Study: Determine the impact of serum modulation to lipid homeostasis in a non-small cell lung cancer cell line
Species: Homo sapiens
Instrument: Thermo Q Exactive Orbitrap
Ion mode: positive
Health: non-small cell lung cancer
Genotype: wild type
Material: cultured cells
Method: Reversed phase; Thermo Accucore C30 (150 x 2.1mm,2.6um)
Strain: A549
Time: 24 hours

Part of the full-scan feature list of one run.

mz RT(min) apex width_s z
429.372 16.19 2.9e6 6 1
675.543 16.26 7.2e6 9 1
791.307 16.26 1.6e6 5 1
695.563 16.34 1.7e6 10 1
686.533 16.34 1.3e6 10 -
678.506 16.35 3.3e6 10 1
691.550 16.35 2.5e6 10 1
690.546 16.35 2.0e6 9 -
688.540 16.35 1.9e6 10 -
699.577 16.35 1.9e6 9 1
703.590 16.35 1.5e6 10 1
687.536 16.35 1.4e6 10 -
689.543 16.36 2.2e6 10 -
681.516 16.36 1.3e6 10 1
701.559 16.46 1.1e7 8 1
713.598 16.46 1.4e6 8 1
710.615 16.48 9.1e6 8 1
707.532 16.49 4.4e6 19 1
713.552 16.49 2.8e6 19 -
924.270 16.49 2.6e6 8 1
711.545 16.49 1.3e6 19 -
733.618 16.49 1.2e6 20 1
717.565 16.50 5.2e6 19 1
715.559 16.50 4.3e6 19 1
721.578 16.50 3.1e6 19 1
729.605 16.50 2.6e6 19 1
725.592 16.50 2.4e6 19 1
531.407 16.55 1.6e6 14 -
755.620 16.61 2.3e6 18 -
759.634 16.61 1.5e6 19 1
749.600 16.62 2.1e6 20 1
753.614 16.63 1.9e6 18 1
704.522 16.64 5.6e6 20 1
757.627 16.64 1.9e6 19 1
710.542 16.64 1.2e6 21 -
714.555 16.65 2.6e6 21 -
712.548 16.68 1.9e6 21 -
855.652 16.76 2.2e6 6 1
733.548 16.78 7.4e6 24 1
730.538 16.78 6.5e6 28 1
743.581 16.78 4.5e6 21 1
747.594 16.78 3.8e6 20 1
741.574 16.78 3.3e6 20 -
742.577 16.78 2.5e6 26 -
740.571 16.78 1.9e6 24 -
739.567 16.78 1.7e6 23 -
689.559 16.87 6.7e6 8 1
692.522 16.93 1.9e6 9 1
536.165 17.03 3.1e6 19 1
795.603 17.03 2.0e6 9 1
791.590 17.03 1.2e6 9 1
780.553 17.04 3.1e6 9 1
783.563 17.04 2.6e6 10 1
793.597 17.04 1.8e6 9 1
721.548 17.06 2.2e6 18 -
693.600 17.09 2.1e6 6 1
998.289 17.10 2.4e6 6 1
664.527 17.16 1.4e6 10 1
723.569 17.18 1.1e7 10 1
718.538 17.22 3.8e6 20 1
764.522 17.27 1.7e6 7 1
681.521 17.34 1.4e6 6 1
730.537 17.35 4.9e6 9 1
744.553 17.35 2.8e6 18 1
747.563 17.36 2.7e6 22 1
771.602 17.36 1.6e6 12 1
239.106 17.37 2.0e6 140 1
759.562 17.38 4.1e6 11 1
773.577 17.38 1.2e6 14 1
717.619 17.39 1.9e7 8 1
725.555 17.39 1.8e7 7 1
806.567 17.39 1.3e7 9 1
809.577 17.39 9.0e6 9 1
821.617 17.39 8.7e6 9 1
819.611 17.39 7.3e6 9 1
756.552 17.39 4.2e6 11 1
816.600 17.39 2.3e6 9 -
815.597 17.39 2.2e6 9 -
735.588 17.39 1.5e6 7 1
690.542 17.39 1.4e6 18 1
769.596 17.39 1.3e6 12 -
703.574 17.40 2.4e8 7 1
713.606 17.40 2.4e7 7 1
711.600 17.40 1.7e7 7 1
709.592 17.40 1.0e7 7 1
707.586 17.40 5.5e6 7 1
725.645 17.40 4.4e6 7 1
817.604 17.40 4.4e6 9 1
729.658 17.40 3.9e6 7 1
721.631 17.40 3.5e6 7 1
825.630 17.40 2.8e6 9 1
737.594 17.40 1.7e6 6 1
814.593 17.40 1.3e6 8 -
733.582 17.40 1.3e6 9 1
808.573 17.43 2.0e6 8 -
847.632 17.44 1.4e6 10 -
832.582 17.46 6.0e6 9 1
737.639 17.46 5.4e6 7 -
728.518 17.46 1.8e6 8 1
706.537 17.47 5.4e7 7 1
719.580 17.47 3.7e7 7 1
729.613 17.47 3.1e7 7 1
717.573 17.47 3.0e7 7 -
723.593 17.47 3.0e7 7 1
718.577 17.47 2.9e7 7 -
727.606 17.47 2.7e7 7 1
716.570 17.47 2.6e7 7 -
733.626 17.47 2.5e7 8 1
709.547 17.47 2.3e7 7 1
715.567 17.47 2.0e7 7 -
714.563 17.47 1.9e7 7 -
712.557 17.47 1.2e7 7 -
835.592 17.47 1.1e7 9 1
713.560 17.47 1.0e7 8 -
239.105 17.47 1.6e6 7 -
849.639 17.47 1.4e6 10 1
741.561 17.47 1.2e6 6 1
757.572 17.49 1.6e6 5 1
764.554 17.50 2.3e6 6 1
525.535 17.53 5.0e6 6 1
543.546 17.54 7.3e6 6 1
735.562 17.55 9.1e7 16 1
745.595 17.55 8.4e7 16 1
749.608 17.55 6.7e7 16 1
743.589 17.55 6.3e7 16 -
744.592 17.55 5.4e7 18 -
742.586 17.55 4.3e7 18 -
741.582 17.55 3.9e7 16 -
755.628 17.55 3.8e7 17 1
753.622 17.55 3.2e7 16 1
761.647 17.55 3.1e7 17 1
739.576 17.55 2.1e7 16 -
738.572 17.55 1.9e7 18 -
765.661 17.55 7.5e6 16 1
738.645 17.55 6.2e6 7 1
754.533 17.55 3.4e6 19 -
767.577 17.55 2.4e6 19 1
733.556 17.56 5.6e7 19 1
757.635 17.56 4.3e7 17 1
740.579 17.56 2.7e7 19 -
771.590 17.56 1.9e6 7 1
765.569 17.56 1.4e6 7 -
777.610 17.56 1.2e6 6 1
732.553 17.59 1.2e8 19 -
748.605 17.59 4.2e7 18 -
755.537 17.59 1.5e6 20 -
239.105 17.61 1.4e6 4 -
729.589 17.61 2.4e6 7 1
793.684 17.62 1.5e6 15 -
777.630 17.63 1.9e7 18 1
761.577 17.64 9.5e7 16 1
758.568 17.64 7.6e7 19 1
773.617 17.64 3.9e7 19 1
771.610 17.64 3.6e7 19 1
769.603 17.64 2.5e7 19 1
785.577 17.64 1.9e7 8 1
767.597 17.64 1.4e7 18 -
795.611 17.64 1.4e7 7 1
799.624 17.64 1.2e7 8 1
783.650 17.64 9.7e6 15 1
765.590 17.64 9.3e6 18 -
787.664 17.64 9.2e6 16 1
781.643 17.64 8.1e6 15 1
790.593 17.64 3.2e6 8 -
789.591 17.64 2.4e6 8 -
1072.305 17.64 2.3e6 6 1
793.546 17.64 1.5e6 7 1
782.567 17.65 2.6e7 8 1
793.604 17.65 8.5e6 8 -
794.607 17.65 7.7e6 7 -
792.601 17.65 4.9e6 7 -
791.597 17.65 4.8e6 8 -
791.677 17.65 4.0e6 16 1
780.549 17.65 2.2e6 24 -
790.673 17.65 2.1e6 18 -
774.278 17.66 2.3e6 5 1
790.535 17.66 1.7e6 7 -
791.305 17.67 4.2e6 6 1
827.646 17.68 1.9e6 11 1
811.592 17.69 2.4e7 9 1
808.582 17.69 2.2e7 9 1
722.511 17.69 1.2e7 6 1
725.521 17.69 4.3e6 6 1
823.633 17.69 3.9e6 10 1
821.626 17.69 3.3e6 10 1
766.573 17.69 2.8e6 11 -
820.623 17.69 1.6e6 10 -
817.612 17.69 1.2e6 9 -
819.620 17.71 1.9e6 10 -
239.105 17.71 1.6e6 8 1
779.617 17.73 1.4e6 17 1
818.616 17.73 1.2e6 9 -
690.505 17.74 2.2e6 7 1
748.526 17.75 2.3e6 7 1
792.587 17.77 1.5e6 10 1
768.600 17.79 1.3e7 19 -
766.593 17.79 7.9e6 19 -
716.521 17.79 5.3e6 8 1
719.531 17.79 2.4e6 7 1
740.522 17.80 7.3e6 6 1
717.629 17.80 5.0e6 8 1
727.572 17.80 2.6e6 11 -
743.532 17.80 2.2e6 6 1
711.609 17.80 2.0e6 7 -
755.572 17.80 1.2e6 6 1
705.589 17.81 6.4e7 8 1
715.623 17.81 4.5e6 8 1
729.670 17.81 2.9e6 8 1
721.643 17.81 2.8e6 8 1
725.656 17.81 2.8e6 8 1
733.683 17.81 1.5e6 8 -
713.616 17.82 3.0e6 7 1
611.183 17.83 1.6e7 13 -
907.599 17.83 1.6e6 6 1
709.602 17.83 1.2e6 8 1
904.589 17.84 1.8e6 7 1
610.183 17.86 3.0e7 14 -
766.537 17.86 2.0e7 6 1
612.181 17.86 1.1e7 13 1
769.547 17.86 6.9e6 6 1
787.593 17.87 3.0e7 18 1
784.584 17.87 2.2e7 20 -
788.518 17.88 1.2e6 7 1
809.605 17.90 1.3e6 7 -
790.573 17.91 4.6e6 10 1
805.653 17.91 1.5e6 18 1
804.650 17.91 1.2e6 21 -
668.618 17.93 2.0e6 6 1
834.599 17.95 4.1e6 14 1
816.588 17.96 2.4e6 10 1
720.553 17.97 1.0e7 9 -
723.563 17.97 4.5e6 8 -
717.590 17.97 3.3e6 7 1
733.596 17.97 3.1e6 8 1
731.590 17.97 2.3e6 7 -
849.649 17.97 2.2e6 11 1
732.592 17.97 2.0e6 8 -
737.610 17.97 1.9e6 10 1
730.587 17.97 1.8e6 8 -
728.579 17.97 1.4e6 10 -
729.584 17.97 1.4e6 9 -
721.557 17.99 4.4e6 8 1
742.538 17.99 3.4e6 6 1
724.567 17.99 2.2e6 8 -
847.643 17.99 1.9e6 11 1
853.663 17.99 1.5e6 11 -
840.619 17.99 1.2e6 13 1
745.548 17.99 1.2e6 7 -
338.341 18.00 3.0e6 30 1
837.609 18.01 3.6e6 14 1
751.586 18.01 3.4e6 5 -
700.576 18.01 2.0e6 9 1
836.606 18.01 1.2e6 13 -
660.307 18.02 1.2e7 5 1
677.334 18.02 7.8e6 5 1
690.542 18.02 6.8e6 10 1
1336.634 18.02 4.2e6 5 1
865.631 18.02 1.9e6 9 1
1319.607 18.02 1.8e6 5 1
698.569 18.02 1.7e6 9 1
792.609 18.02 1.4e6 11 -
860.615 18.04 2.1e6 8 1
746.570 18.05 4.1e7 10 1
749.579 18.05 2.5e7 10 1
759.612 18.05 1.0e7 10 1
763.625 18.05 8.0e6 9 1
758.607 18.05 6.5e6 10 -
797.627 18.05 6.0e6 11 1
756.602 18.05 5.3e6 9 -
803.647 18.05 3.6e6 20 -
754.595 18.05 3.2e6 10 -
796.623 18.05 3.2e6 13 -
752.589 18.05 2.4e6 10 -
753.592 18.05 2.3e6 9 -
794.617 18.05 2.1e6 11 -
863.625 18.05 2.0e6 10 1
791.606 18.05 1.9e6 20 -
748.528 18.06 2.4e7 7 1
751.538 18.06 9.8e6 7 1
757.606 18.06 7.2e6 10 -
799.634 18.06 7.0e6 19 1
755.599 18.06 4.3e6 10 -
770.508 18.06 2.3e6 6 1
369.351 18.06 1.5e6 6 1
757.558 18.06 1.4e6 7 -
751.600 18.09 2.5e7 9 1
813.609 18.09 7.2e6 21 1
818.604 18.09 2.8e6 12 1
807.639 18.09 2.2e6 9 1
805.632 18.09 1.9e6 9 1
719.567 18.09 1.5e6 10 1
718.563 18.09 1.4e6 6 -
1147.325 18.10 2.5e6 6 1
1146.324 18.10 2.1e6 6 -
785.627 18.10 2.0e6 14 1
777.552 18.11 2.8e6 7 1
821.613 18.11 1.4e6 9 1
783.621 18.11 1.3e6 15 -
772.584 18.12 1.9e7 14 1
716.558 18.12 1.6e7 19 1
774.542 18.12 5.5e6 7 1
787.633 18.12 2.4e6 15 1
726.591 18.12 1.4e6 15 1
784.622 18.12 1.2e6 15 -
775.594 18.13 2.2e7 13 1
766.573 18.13 1.8e7 10 1
663.453 18.14 1.2e8 7 1
607.390 18.14 5.8e6 6 1
708.511 18.14 5.2e6 7 1
791.647 18.14 1.4e6 17 1
680.479 18.15 1.1e8 7 1
1342.926 18.15 1.4e7 5 1
723.510 18.15 3.5e6 6 1
551.328 18.15 1.4e6 7 1
327.077 18.15 1.3e6 7 1
685.434 18.17 5.5e6 7 1
766.539 18.18 1.5e7 6 1
792.589 18.18 1.2e7 13 1
769.548 18.19 2.2e6 6 1
717.642 18.19 1.3e6 10 1
692.558 18.20 7.0e6 11 1
705.602 18.20 1.8e6 10 1
703.595 18.20 1.8e6 11 -
695.568 18.20 1.7e6 10 1
704.599 18.20 1.7e6 11 -
702.593 18.20 1.4e6 11 -
709.615 18.20 1.3e6 11 1
701.589 18.20 1.2e6 10 -
709.553 18.21 4.5e6 6 1
730.537 18.21 1.6e6 6 1
713.629 18.21 1.2e6 11 1
674.511 18.24 3.9e6 6 1
494.565 18.25 2.2e6 5 1
733.557 18.27 5.0e6 7 -
754.537 18.27 1.9e6 6 1
731.551 18.27 1.9e6 6 -
583.508 18.27 1.7e6 6 1
724.527 18.28 8.2e7 7 1
739.577 18.28 1.2e7 6 -
741.584 18.28 8.7e6 6 -
810.599 18.28 6.4e6 21 -
749.518 18.28 1.2e6 7 -
727.537 18.29 3.0e7 7 1
746.509 18.29 4.0e6 7 1
731.618 18.30 4.1e6 10 -
825.650 18.30 2.0e6 11 1
742.574 18.31 8.5e6 11 1
750.542 18.32 2.2e7 7 1
753.552 18.32 8.9e6 7 1
744.590 18.32 8.3e6 7 -
785.605 18.32 1.9e6 6 1
823.643 18.32 1.6e6 9 1
798.599 18.32 1.4e6 9 -
772.524 18.32 1.3e6 6 1
768.589 18.33 2.0e7 7 1
771.600 18.33 9.1e6 7 1
781.632 18.33 4.2e6 7 1
783.639 18.34 5.0e6 7 1
779.626 18.34 2.7e6 6 1
801.609 18.34 1.7e6 10 1
794.604 18.35 1.5e7 7 1
836.615 18.35 3.0e6 7 1
839.624 18.35 2.5e6 7 1
787.652 18.35 1.3e6 7 -
721.584 18.36 8.8e6 11 1
733.624 18.36 4.6e6 11 1
815.616 18.36 3.5e6 21 1
729.611 18.36 3.4e6 12 -
732.621 18.36 2.4e6 10 -
728.607 18.36 2.2e6 11 -
829.663 18.36 1.4e6 10 1
718.574 18.37 2.8e7 11 1
797.613 18.37 6.5e6 10 1
834.599 18.37 5.8e6 5 1
684.202 18.38 4.3e7 9 1
730.614 18.38 2.6e6 12 -
727.603 18.38 2.1e6 12 -
743.657 18.38 1.7e6 11 1
741.651 18.38 1.6e6 13 1
726.601 18.38 1.2e6 9 -
749.619 18.38 3.5e7 6 1
759.653 18.38 3.1e7 6 1
747.613 18.38 3.1e7 6 1
757.646 18.38 2.7e7 6 1
763.664 18.38 2.3e7 6 1
737.578 18.38 2.1e7 7 1
743.599 18.38 1.3e7 7 -
767.678 18.38 5.5e6 7 1
550.627 18.38 5.2e6 7 1
725.597 18.38 1.3e6 7 -
734.568 18.39 4.2e7 7 1
746.609 18.39 2.3e7 6 -
753.633 18.39 2.1e7 7 1
745.606 18.39 2.1e7 6 -
744.602 18.39 1.5e7 6 -
742.595 18.39 1.0e7 7 -
740.589 18.39 6.2e6 7 -
731.604 18.40 6.7e6 7 1
799.621 18.41 2.2e6 15 -
781.653 18.43 3.8e7 10 1
